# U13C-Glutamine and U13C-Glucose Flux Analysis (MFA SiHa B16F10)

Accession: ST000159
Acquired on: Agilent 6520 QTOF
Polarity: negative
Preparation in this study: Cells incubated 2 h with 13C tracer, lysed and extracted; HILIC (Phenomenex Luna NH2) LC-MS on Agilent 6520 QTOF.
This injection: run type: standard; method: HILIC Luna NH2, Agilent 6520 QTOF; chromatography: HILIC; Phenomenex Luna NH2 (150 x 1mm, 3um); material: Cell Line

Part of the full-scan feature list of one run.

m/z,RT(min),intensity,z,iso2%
289.060,1.00,2.1e3,-,-
263.007,1.53,2.2e3,-,-
289.058,1.72,2.1e3,-,-
193.054,1.73,2.6e3,-,-
253.021,1.92,2.3e3,-,-
274.053,1.93,2.1e3,-,-
249.035,1.95,2.7e3,-,-
325.022,1.97,3.2e3,-,-
345.089,1.97,2.8e3,-,-
174.954,2.07,2.3e3,-,-
411.106,2.18,3.1e3,-,-
150.934,2.35,3.2e3,-,-
366.337,2.38,4.4e3,1,-
152.931,2.38,2.4e3,-,-
253.092,2.38,2.4e3,-,-
242.176,2.38,2.3e3,-,-
336.327,2.40,4.2e4,1,3
426.358,2.45,6.5e3,1,-
401.326,2.45,3.4e3,-,-
405.301,2.47,3.2e3,1,-
715.596,2.47,2.8e3,1,49
389.306,2.47,2.5e3,-,-
611.359,2.47,2.3e3,1,-
701.589,2.48,7.5e3,1,26
617.480,2.48,3.4e3,1,22
533.389,2.48,2.9e3,1,-
297.047,2.48,2.5e3,-,-
205.159,2.48,2.3e3,-,-
313.077,2.50,9.8e3,1,20
165.040,2.50,9.2e3,1,12
551.343,2.50,6.1e3,1,31
345.282,2.50,2.5e3,-,-
149.008,2.50,2.4e3,-,-
297.050,2.50,2.3e3,-,-
405.155,2.52,2.6e4,1,13
641.572,2.52,1.8e4,1,23
239.059,2.52,1.4e4,1,-
996.011,2.52,1.1e4,-,-
223.028,2.52,1.1e4,-,-
136.936,2.52,9.7e3,-,-
599.231,2.52,8.0e3,1,25
677.548,2.52,7.9e3,1,57
186.973,2.52,7.7e3,1,-
168.962,2.52,3.6e3,-,-
645.532,2.52,2.6e3,1,-
91.022,2.52,2.5e3,-,-
224.028,2.52,2.3e3,-,-
177.041,2.52,2.2e3,-,-
172.957,2.53,5.4e4,-,-
154.946,2.53,4.0e4,-,-
331.266,2.53,1.8e4,1,9
441.132,2.53,1.1e4,1,39
211.079,2.53,9.9e3,-,-
292.890,2.53,8.6e3,-,-
232.923,2.53,8.1e3,-,-
173.957,2.53,5.5e3,-,-
289.058,2.53,5.4e3,1,-
174.956,2.53,5.0e3,-,-
93.035,2.53,5.0e3,-,-
155.946,2.53,4.1e3,-,-
310.900,2.53,4.0e3,-,-
409.243,2.53,3.6e3,1,-
156.945,2.53,3.6e3,-,-
479.174,2.53,2.7e3,-,-
283.084,2.53,2.6e3,1,-
359.117,2.53,2.6e3,-,-
194.939,2.53,2.5e3,-,-
352.856,2.53,2.5e3,-,-
370.868,2.53,2.4e3,-,-
285.098,2.55,6.6e3,1,-
367.243,2.55,3.3e3,1,49
283.081,2.55,3.3e3,-,-
212.078,2.55,2.4e3,-,-
966.000,2.57,6.3e3,-,-
966.997,2.57,6.3e3,1,7
233.154,2.57,3.6e3,-,-
997.013,2.57,2.9e3,1,-
391.288,2.58,1.3e4,1,10
271.100,2.58,9.1e3,1,-
59.015,2.58,8.1e3,-,-
235.180,2.58,4.2e3,-,-
357.120,2.58,3.5e3,1,-
336.898,2.82,2.5e3,-,-
256.091,2.83,2.5e3,-,-
411.106,2.85,5.5e3,1,-
287.056,2.85,2.8e3,-,-
255.088,2.92,1.5e4,-,-
375.130,2.92,9.6e3,1,-
413.106,2.92,2.1e3,-,-
421.225,3.05,1.5e4,1,10
335.225,3.05,3.2e3,1,-
321.210,3.07,3.6e3,-,-
307.194,3.08,3.8e3,1,-
293.178,3.10,8.1e3,-,-
279.163,3.17,2.8e3,-,-
265.147,3.20,2.5e4,1,7
339.199,3.20,3.6e3,1,-
325.184,3.23,9.3e3,1,7
311.168,3.30,6.7e3,-,-
297.153,3.35,2.7e3,-,-
119.036,3.45,3.0e4,-,-
1040.038,3.45,8.0e3,1,-
397.116,3.52,2.3e3,-,-
251.095,3.57,2.7e3,1,-
311.295,3.63,2.4e3,-,-
134.047,3.65,2.1e4,-,-
241.073,3.67,3.6e4,1,-
283.264,3.68,1.0e5,1,3
248.972,3.68,1.2e4,-,-
379.251,3.70,3.5e3,1,-
269.248,3.72,3.4e3,-,-
255.233,3.80,7.2e4,1,3
351.220,3.82,2.9e3,1,-
246.047,3.85,4.6e3,-,-
241.216,3.85,3.2e3,-,-
428.130,3.87,7.5e3,-,-
101.025,3.87,3.3e3,-,-
429.127,3.92,5.1e3,-,-
209.066,3.97,9.6e3,-,-
227.201,3.98,6.9e3,-,-
426.129,4.00,9.1e3,-,-
245.043,4.02,5.5e4,-,-
427.126,4.03,3.7e4,-,-
417.072,4.03,9.9e3,1,-
313.217,4.03,8.8e3,-,-
326.032,4.03,2.3e3,-,-
314.220,4.08,2.4e3,-,-
303.233,4.12,4.3e3,1,-
89.025,4.12,2.5e3,-,-
247.041,4.13,2.0e4,-,-
312.044,4.13,2.4e3,-,-
301.216,4.15,3.5e3,-,-
313.040,4.18,9.5e3,-,-
299.202,4.23,1.3e4,1,-
199.170,4.23,7.1e3,1,-
391.017,4.30,1.2e4,-,-
392.019,4.45,2.9e3,-,-
171.139,4.57,2.5e3,-,-
138.019,4.62,3.0e3,-,-
390.020,4.63,3.0e3,-,-
208.070,4.70,2.3e3,-,-
120.038,4.78,2.2e3,-,-
157.123,4.87,4.7e3,-,-
143.107,5.18,6.3e3,-,-
341.108,5.23,2.8e3,-,-
258.921,5.25,2.6e3,-,-
249.030,5.32,2.2e3,-,-
233.046,5.43,2.4e3,-,-
955.972,6.18,3.3e4,1,32
115.076,6.28,2.3e3,-,-
242.176,6.82,7.3e3,-,-
249.030,7.02,2.4e3,-,-
289.060,7.20,2.2e3,-,-
336.898,7.28,4.0e3,-,-
211.077,7.28,2.1e3,-,-
193.054,7.33,3.1e3,-,-
233.045,7.37,2.2e3,-,-
207.069,7.38,1.4e4,-,-
194.937,7.47,2.2e3,-,-
392.290,7.52,2.4e3,-,-
228.160,7.63,3.6e3,1,-
208.070,7.65,2.6e3,-,-
121.030,7.72,2.2e3,-,-
124.007,7.97,2.4e3,-,-
214.144,8.00,2.1e3,1,-
249.035,8.15,2.1e3,-,-
417.072,8.42,8.6e3,1,-
326.030,8.42,2.6e3,-,-
435.083,8.42,2.3e3,-,-
329.093,8.42,2.1e3,-,-
210.931,8.57,2.4e3,-,-
249.033,8.62,3.2e3,-,-
258.920,8.62,2.9e3,-,-
208.934,8.63,5.1e3,-,-
247.042,8.65,6.9e3,1,-
441.131,8.65,3.8e3,-,-
194.937,9.55,2.2e3,-,-
249.032,9.67,2.7e3,-,-
232.924,9.85,6.5e3,-,-
286.911,9.87,3.4e3,-,-
173.957,10.00,2.3e3,-,-
437.086,10.08,1.5e4,1,-
174.955,10.15,2.1e3,-,-
325.024,10.17,2.3e3,-,-
161.009,10.47,5.8e3,-,-
125.043,10.57,5.0e3,-,-
283.263,10.63,2.2e3,-,-
163.024,10.83,5.5e3,-,-
285.099,10.87,2.3e3,-,-
249.032,11.40,2.1e3,-,-
955.971,11.83,3.2e4,1,32
980.016,11.85,3.2e5,1,4
119.036,11.85,5.4e4,1,-
805.984,11.85,3.9e4,1,3
1040.038,11.85,2.3e4,1,5
966.000,11.85,1.3e4,1,11
705.990,11.85,5.8e3,1,-
982.998,11.85,5.3e3,1,-
999.918,11.85,4.7e3,1,99
880.021,11.85,3.9e3,1,-
1176.234,11.85,2.9e3,1,-
691.978,11.85,2.6e3,-,-
261.059,11.85,2.2e3,-,-
142.020,11.98,3.3e3,-,-
247.036,12.05,2.7e3,-,-
286.972,12.06,3.4e3,-,-
345.014,12.06,2.4e3,-,-
305.023,12.11,2.9e3,-,-
181.008,12.13,3.3e3,-,-
352.944,12.13,2.3e3,-,-
141.016,12.16,5.6e4,-,-
246.980,12.16,8.3e3,-,-
328.984,12.16,4.6e3,1,-
204.969,12.16,4.0e3,-,-
254.960,12.16,3.6e3,-,-
223.026,12.16,2.9e3,-,-
405.156,12.18,3.4e3,1,-
59.015,12.23,1.6e4,-,-
176.983,12.25,1.5e4,-,-
270.940,12.26,3.9e3,-,-
198.964,12.28,5.0e3,-,-
368.975,12.28,2.5e3,-,-
310.932,12.28,2.2e3,-,-
223.032,12.30,2.6e3,-,-
276.942,12.33,2.5e3,-,-
334.896,12.51,4.6e3,-,-
156.953,12.51,3.5e3,-,-
228.931,12.53,5.9e3,-,-
195.049,12.56,2.7e3,-,-
400.867,12.60,3.4e3,-,-
164.969,12.63,2.2e3,-,-
188.939,12.66,1.6e4,1,-
230.927,12.66,2.4e3,-,-
294.903,12.73,7.2e3,-,-
138.943,12.73,2.4e3,-,-
98.952,12.76,2.5e3,-,-
441.132,12.78,2.2e3,-,-
116.963,13.00,6.3e3,-,-
194.939,13.00,3.6e3,-,-
980.017,13.30,3.1e5,1,4
119.036,13.30,5.3e4,1,-
955.971,13.30,5.1e4,1,33
1040.038,13.30,4.6e4,1,-
805.985,13.30,4.5e4,1,3
965.999,13.30,1.9e4,1,-
982.997,13.30,9.4e3,1,-
999.919,13.30,7.6e3,1,95
705.991,13.30,5.9e3,1,-
691.975,13.30,3.0e3,-,-
261.061,13.30,2.6e3,-,-
1176.231,13.30,2.2e3,1,-
134.972,13.35,2.2e3,-,-
955.968,13.53,3.2e4,1,32
1040.037,13.53,3.1e4,1,4
965.997,13.53,1.6e4,1,8
1176.233,13.53,2.6e3,-,-
122.967,13.61,7.6e3,-,-
174.956,13.76,2.2e3,-,-
1040.042,13.85,3.4e4,1,5
966.003,13.85,1.4e4,1,7
564.038,13.96,3.3e3,1,-
746.057,13.98,2.9e3,1,-
584.016,14.00,5.4e3,1,-
728.044,14.00,3.3e3,1,-
706.059,14.01,9.5e3,-,-
724.074,14.01,9.1e3,-,-
176.983,14.01,2.2e3,-,-
562.035,14.03,6.4e4,1,-
684.082,14.03,2.1e4,1,8
408.011,14.03,2.4e3,-,-
540.053,14.05,2.2e5,1,4
662.101,14.05,1.3e5,1,6
993.658,14.06,2.4e3,2,-
1040.039,14.08,3.4e4,1,4
966.002,14.08,1.7e4,-,-
725.076,14.08,2.9e3,1,-
707.066,14.10,2.5e3,-,-
578.009,14.11,2.3e3,1,21
1040.037,14.16,6.0e4,1,5
965.999,14.16,3.3e4,1,-
982.997,14.16,1.4e4,1,-
261.061,14.16,4.2e3,-,-
1031.979,14.16,2.1e3,-,-
980.017,14.18,5.0e5,1,5
119.036,14.18,8.3e4,1,-
805.985,14.18,6.4e4,1,3
955.972,14.18,6.0e4,1,33
999.918,14.18,7.5e3,1,105
996.010,14.18,6.3e3,-,-
880.021,14.18,5.5e3,-,-
691.975,14.18,4.0e3,-,-
1030.012,14.18,3.4e3,-,-
605.997,14.18,2.6e3,-,-
265.148,14.26,3.2e3,-,-
141.021,14.33,3.2e3,-,-
116.967,14.35,3.4e3,-,-
232.929,14.38,7.6e3,-,-
207.073,14.38,4.7e3,1,-
188.944,14.38,2.7e3,-,-
173.961,14.38,2.1e3,-,-
286.918,14.38,2.1e3,-,-
175.048,14.41,1.5e4,1,-
116.963,14.46,3.3e3,-,-
141.016,14.48,2.6e3,-,-
194.938,14.51,2.1e3,-,-
122.967,14.58,3.6e3,-,-
248.972,14.63,7.2e3,-,-
195.047,14.78,2.6e3,-,-
999.920,14.81,2.7e3,-,-
156.947,14.93,2.2e3,-,-
195.046,14.95,2.3e3,1,-
310.901,15.10,2.2e3,-,-
286.912,15.36,5.3e3,-,-
210.931,15.38,2.1e3,-,-
306.076,15.40,8.2e3,1,14
288.909,15.41,2.9e3,-,-
174.956,15.46,2.6e3,-,-
436.970,15.50,2.3e3,-,-
194.927,15.51,2.7e3,-,-
233.923,15.53,2.4e3,-,-
292.891,15.55,5.3e3,-,-
208.934,15.56,4.3e3,-,-
265.147,15.58,6.4e3,1,9
232.924,15.60,1.3e4,-,-
310.901,15.61,3.0e3,-,-
336.898,15.68,3.3e3,-,-
1040.039,15.70,8.7e3,-,-
263.005,15.70,7.4e3,-,-
474.841,15.73,2.4e3,1,36
396.864,15.78,3.1e3,1,27
168.990,15.81,3.2e3,-,-
173.005,15.86,8.3e3,1,-
572.079,15.95,2.2e4,1,6
594.061,15.95,3.2e3,1,-
728.150,15.95,2.3e3,1,24
696.128,16.00,2.3e3,-,-
139.000,16.01,6.9e3,1,-
117.019,16.03,4.1e4,-,-
154.991,16.03,4.2e3,-,-
543.071,16.03,2.1e3,-,-
133.014,16.05,1.3e5,-,-
71.014,16.05,6.7e3,1,-
73.030,16.05,4.9e3,-,-
115.004,16.08,3.1e4,-,-
542.068,16.08,9.3e3,-,-
275.021,16.10,1.2e4,1,5
134.018,16.10,7.2e3,-,-
696.132,16.10,3.3e3,1,-
308.992,16.10,2.9e3,-,-
274.025,16.10,2.8e3,-,-
828.111,16.11,3.5e3,1,-
386.968,16.13,2.4e3,-,-
236.988,16.15,2.2e4,1,7
585.074,16.15,5.0e3,-,-
678.096,16.15,2.4e3,1,-
806.130,16.16,3.2e4,1,-
314.965,16.16,2.7e4,1,10
313.969,16.16,7.3e3,-,-
235.991,16.16,5.2e3,-,-
787.155,16.16,4.4e3,-,-
528.053,16.18,5.9e3,-,-
392.943,16.20,4.4e3,-,-
198.954,16.20,3.2e3,-,-
698.122,16.21,7.2e3,1,-
255.088,16.21,6.2e3,1,-
808.134,16.21,3.0e3,-,-
392.573,16.21,2.9e3,-,-
784.149,16.23,2.8e5,1,8
391.571,16.23,2.8e4,2,-
782.133,16.25,2.4e3,1,-
363.031,16.26,5.2e3,-,-
448.994,16.26,4.3e3,1,12
1036.148,16.26,2.4e3,-,-
667.122,16.26,2.3e3,1,-
686.098,16.28,2.1e4,1,8
371.018,16.28,4.5e3,1,-
229.011,16.30,5.8e4,1,-
388.966,16.30,6.3e3,-,-
145.014,16.30,2.5e3,-,-
331.555,16.31,1.2e4,2,-
664.117,16.33,2.3e5,1,6
459.030,16.35,1.2e4,1,6
207.014,16.35,1.0e4,1,-
138.980,16.35,8.6e3,-,-
310.990,16.35,4.6e3,1,-
270.968,16.35,4.3e3,-,-
455.096,16.35,3.7e3,1,-
134.046,16.35,3.6e3,-,-
96.969,16.36,1.4e4,-,-
306.989,16.36,5.4e3,1,-
529.060,16.38,4.8e3,-,-
326.979,16.40,2.6e4,1,8
489.040,16.41,1.2e4,1,6
378.970,16.41,2.4e3,-,-
118.942,16.41,2.3e3,-,-
270.964,16.43,4.1e3,-,-
174.943,16.45,4.7e3,-,-
356.989,16.46,1.5e4,1,8
386.999,16.46,1.1e4,-,-
289.032,16.48,9.0e4,1,3
